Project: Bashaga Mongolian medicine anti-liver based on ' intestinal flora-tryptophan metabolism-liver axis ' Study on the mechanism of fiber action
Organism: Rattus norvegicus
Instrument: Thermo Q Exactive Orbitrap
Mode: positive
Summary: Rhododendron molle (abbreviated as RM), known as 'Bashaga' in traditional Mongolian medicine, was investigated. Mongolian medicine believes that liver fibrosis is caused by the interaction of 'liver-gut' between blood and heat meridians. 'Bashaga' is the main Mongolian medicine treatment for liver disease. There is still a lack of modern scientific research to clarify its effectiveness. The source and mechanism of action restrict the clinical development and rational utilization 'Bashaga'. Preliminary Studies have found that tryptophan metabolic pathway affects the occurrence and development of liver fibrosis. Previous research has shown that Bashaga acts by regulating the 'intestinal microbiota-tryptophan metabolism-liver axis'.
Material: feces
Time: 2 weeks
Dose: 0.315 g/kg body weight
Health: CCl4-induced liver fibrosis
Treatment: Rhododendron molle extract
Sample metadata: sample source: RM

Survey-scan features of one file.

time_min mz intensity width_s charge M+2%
5.47 412.291 4.6e5 13 - -
5.47 217.159 4.5e5 21 - -
5.47 461.288 4.5e5 9 - -
5.47 377.230 4.4e5 11 - -
5.47 547.324 4.0e5 19 - -
5.47 177.091 3.8e5 17 - -
5.47 313.216 3.7e5 11 - -
5.50 513.355 2.4e6 26 1 -
5.50 111.039 1.8e6 90 - -
5.50 529.273 1.2e6 11 - -
5.50 525.318 7.7e5 15 - -
5.50 324.201 6.9e5 9 - -
5.50 531.365 6.7e5 32 - -
5.50 529.350 6.6e5 32 - -
5.50 448.313 6.3e5 9 - -
5.50 515.335 5.8e5 25 - -
5.50 237.185 5.7e5 9 - -
5.50 679.437 5.6e5 17 - -
5.50 484.363 5.4e5 9 - -
5.50 488.306 5.2e5 17 - -
5.50 545.344 5.0e5 19 - -
5.50 172.956 4.8e5 41 - -
5.50 490.323 4.6e5 34 - -
5.50 497.288 4.2e5 21 - -
5.50 447.272 3.7e5 9 - -
5.50 186.981 3.5e5 11 - -
5.50 463.267 3.2e5 17 - -
5.54 419.290 2.5e6 13 - -
5.54 598.337 1.6e6 8 - -
5.54 223.133 1.4e6 8 - -
5.54 514.322 1.4e6 13 - -
5.54 167.013 1.2e6 36 - -
5.54 473.289 7.9e5 19 - -
5.54 401.280 6.1e5 11 - -
5.54 533.344 6.0e5 25 - -
5.54 102.536 3.9e5 105 - -
5.54 519.366 3.7e5 58 - -
5.58 473.325 2.2e6 32 1 -
5.58 332.315 1.3e6 10 - -
5.58 427.320 1.0e6 38 1 -
5.58 427.245 8.4e5 11 - -
5.58 517.350 6.4e5 21 - -
5.58 519.277 5.7e5 13 - -
5.58 162.055 5.5e5 23 - -
5.58 581.365 4.2e5 19 - -
5.61 344.316 2.8e6 6 - -
5.61 443.240 2.7e6 10 - -
5.61 441.336 2.6e6 27 1 -
5.61 217.195 2.0e6 10 - -
5.61 489.319 1.7e6 19 - -
5.61 107.085 1.6e6 8 - -
5.61 413.266 1.6e6 10 - -
5.61 413.304 1.6e6 17 - -
5.61 395.294 1.2e6 10 - -
5.61 357.099 1.2e6 15 - -
5.61 499.339 1.0e6 13 - -
5.61 219.138 9.2e5 15 - -
5.61 213.164 8.9e5 15 - -
5.61 125.986 8.2e5 34 - -
5.61 419.328 8.0e5 8 - -
5.61 531.328 5.4e5 27 - -
5.61 485.288 4.9e5 30 - -
5.61 191.143 4.7e5 13 - -
5.61 443.278 4.2e5 28 - -
5.61 533.308 4.1e5 23 - -
5.65 187.148 2.6e6 13 - -
5.65 297.257 2.5e6 8 - -
5.65 812.549 2.4e6 8 - -
5.65 249.185 2.4e6 13 - -
5.65 177.127 2.4e6 8 - -
5.65 488.245 2.4e6 10 - -
5.65 136.120 2.2e6 8 - -
5.65 185.132 2.2e6 10 - -
5.65 169.122 2.1e6 10 - -
5.65 131.086 2.0e6 8 - -
5.65 229.159 1.9e6 17 - -
5.65 145.101 1.9e6 10 - -
5.65 291.231 1.9e6 8 - -
5.65 490.246 1.9e6 10 - -
5.65 149.096 1.7e6 8 - -
5.65 151.112 1.7e6 8 - -
5.65 315.232 1.7e6 8 - -
5.65 487.304 1.7e6 21 - -
5.65 167.107 1.6e6 10 - -
5.65 173.132 1.6e6 13 - -
5.65 209.153 1.5e6 10 - -
5.65 163.112 1.4e6 13 - -
5.65 497.324 1.3e6 13 - -
5.65 202.167 1.3e6 8 - -
5.65 205.159 1.3e6 8 - -
5.65 620.318 1.2e6 15 1 -
5.65 464.358 1.2e6 10 - -
5.65 287.200 1.2e6 17 - -
5.65 492.241 1.2e6 10 - -
5.65 398.305 1.2e6 10 - -
5.65 143.085 1.1e6 8 - -
5.65 109.102 1.1e6 13 - -
5.65 241.195 1.1e6 13 - -
5.65 255.210 1.1e6 8 - -
5.65 223.169 9.6e5 21 - -
5.65 469.293 7.4e5 27 - -
5.65 355.191 6.5e5 8 - -
5.65 447.346 6.1e5 21 - -
5.65 263.200 5.9e5 30 - -
5.65 128.062 5.5e5 8 - -
5.65 165.091 5.4e5 10 - -
5.65 273.185 5.3e5 19 - -
5.65 341.247 5.1e5 21 - -
5.65 153.091 4.8e5 8 - -
5.65 303.232 4.6e5 27 - -
5.65 179.107 4.5e5 21 - -
5.65 169.101 4.1e5 10 - -
5.65 584.327 4.1e5 13 - -
5.65 561.340 3.6e5 23 - -
5.65 489.283 3.5e5 29 - -
5.65 165.127 3.3e5 15 - -
5.68 299.258 2.1e6 8 - -
5.68 357.236 1.4e6 17 - -
5.68 528.366 1.3e6 19 - -
5.68 511.340 1.1e6 13 - -
5.68 443.315 1.1e6 12 1 -
5.68 417.335 1.0e6 17 - -
5.68 117.070 1.0e6 10 - -
5.68 513.318 9.9e5 27 - -
5.68 273.221 9.8e5 10 - -
5.68 445.331 8.7e5 21 - -
5.68 511.303 8.6e5 19 - -
5.68 472.274 8.5e5 12 - -
5.68 412.233 8.2e5 23 - -
5.68 123.117 8.1e5 10 - -
5.68 801.586 7.5e5 10 - -
5.68 171.117 7.3e5 13 - -
5.68 487.237 6.8e5 12 - -
5.68 519.330 4.1e5 25 - -
5.68 155.106 4.0e5 10 - -
5.68 537.339 3.5e5 13 - -
5.68 527.297 3.1e5 23 - -
5.71 617.330 2.2e6 10 1 -
5.71 495.308 6.3e5 15 - -
5.75 421.346 1.9e6 8 1 -
5.75 464.337 8.5e5 8 - -
5.75 483.344 6.9e5 8 - -
5.75 210.185 5.6e5 10 - -
5.75 328.284 4.4e5 8 - -
5.75 221.190 4.0e5 8 - -
5.75 311.221 3.5e5 8 - -
5.75 326.305 3.4e5 15 - -
5.75 475.304 3.3e5 6 - -
5.75 440.264 3.2e5 13 - -
5.78 330.300 2.3e6 8 - -
5.78 635.320 2.2e6 8 - -
5.78 177.164 1.5e6 15 - -
5.78 305.186 1.3e6 8 1 -
5.78 432.310 1.1e6 8 - -
5.78 475.378 8.4e5 8 - -
5.78 139.018 6.0e5 86 - -
5.78 315.168 5.9e5 6 - -
5.78 109.023 5.8e5 21 - -
5.78 459.309 5.7e5 26 - -
5.78 655.278 5.1e5 8 - -
5.78 293.186 5.1e5 8 - -
5.78 233.190 3.8e5 11 - -
5.78 123.041 3.7e5 86 - -
5.78 405.263 3.2e5 23 - -
5.78 155.993 2.9e5 19 - -
5.78 547.361 2.9e5 6 - -
5.82 506.384 1.6e6 11 - -
5.82 225.148 1.4e6 9 - -
5.82 110.522 5.4e5 30 - -
5.82 120.081 3.9e5 13 - -
5.82 463.305 2.3e5 24 - -
5.85 540.368 2.1e6 13 1 -
5.85 458.335 7.2e5 13 - -
5.85 387.253 6.2e5 15 - -
5.85 562.350 5.5e5 17 - -
5.85 258.279 5.5e5 13 - -
5.85 463.288 4.2e5 9 - -
5.85 245.154 3.2e5 17 - -
5.85 191.179 2.2e5 11 - -
5.85 124.039 2.2e5 82 - -
5.89 558.385 2.2e6 13 1 -
5.89 167.070 2.2e6 9 - -
5.89 504.347 2.1e6 11 1 -
5.89 401.337 1.3e6 9 1 -
5.89 427.173 1.3e6 9 - -
5.89 431.277 1.2e6 11 - -
5.89 193.086 9.0e5 9 - -
5.89 252.123 8.5e5 9 - -
5.89 327.268 8.4e5 15 - -
5.89 156.120 7.6e5 45 - -
5.89 211.096 6.7e5 9 - -
5.89 465.331 4.7e5 9 - -
5.89 395.331 4.6e5 11 - -
5.89 383.328 3.9e5 21 - -
5.89 281.211 2.9e5 9 - -
5.89 407.294 2.6e5 15 - -
5.93 413.266 1.8e6 9 1 -
5.93 437.305 1.4e6 15 1 -
5.93 351.337 1.1e6 6 - -
5.93 309.206 7.1e5 9 - -
